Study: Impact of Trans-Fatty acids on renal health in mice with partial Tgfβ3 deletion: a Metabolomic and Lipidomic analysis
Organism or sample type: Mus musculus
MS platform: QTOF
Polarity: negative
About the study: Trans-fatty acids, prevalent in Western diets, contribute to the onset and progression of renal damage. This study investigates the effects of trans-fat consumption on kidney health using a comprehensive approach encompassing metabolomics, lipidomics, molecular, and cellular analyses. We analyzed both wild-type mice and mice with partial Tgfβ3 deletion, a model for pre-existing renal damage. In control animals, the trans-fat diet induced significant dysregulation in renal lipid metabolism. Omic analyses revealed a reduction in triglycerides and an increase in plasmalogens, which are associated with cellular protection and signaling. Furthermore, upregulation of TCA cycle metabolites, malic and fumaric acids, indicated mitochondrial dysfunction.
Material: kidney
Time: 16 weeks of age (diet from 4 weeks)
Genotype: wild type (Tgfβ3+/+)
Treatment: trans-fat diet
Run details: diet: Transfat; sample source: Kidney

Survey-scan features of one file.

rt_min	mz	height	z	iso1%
31.77	119.932	1.6e3	-	-
31.77	394.975	1.0e3	-	-
31.77	205.985	1.0e3	-	-
31.77	552.793	1.0e3	-	-
31.77	398.876	9.5e2	-	-
31.79	180.915	2.0e3	-	-
31.79	774.947	1.1e3	-	-
31.79	731.051	1.0e3	-	-
31.79	56.964	1.0e3	-	-
31.80	850.952	9.5e2	-	-
31.82	352.924	1.0e3	-	-
31.82	239.947	1.0e3	-	-
31.82	88.934	9.9e2	-	-
31.82	329.959	9.8e2	-	-
31.85	488.830	2.0e3	-	-
31.85	957.967	1.8e3	-	-
31.85	376.949	1.1e3	-	-
31.85	592.046	1.1e3	-	-
31.87	814.098	1.5e3	-	-
31.87	248.884	1.4e3	-	-
31.87	384.862	1.3e3	-	-
31.87	128.933	1.2e3	-	-
31.89	116.929	1.2e3	-	-
31.89	233.930	1.2e3	-	-
31.89	218.985	1.0e3	-	-
31.89	828.094	9.9e2	-	-
31.89	84.939	9.5e2	-	-
31.92	118.980	2.7e3	-	-
31.92	235.999	2.3e3	-	-
31.92	392.885	1.2e3	-	-
31.94	202.937	2.4e3	-	-
31.94	1045.935	1.2e3	-	-
31.95	365.889	1.3e3	-	-
31.95	474.192	1.0e3	-	-
31.95	216.871	1.0e3	-	-
32.00	362.943	1.3e3	-	-
32.00	236.929	1.2e3	-	-
32.00	962.135	1.2e3	-	-
32.04	514.891	1.1e3	-	-
32.04	432.182	9.9e2	-	-
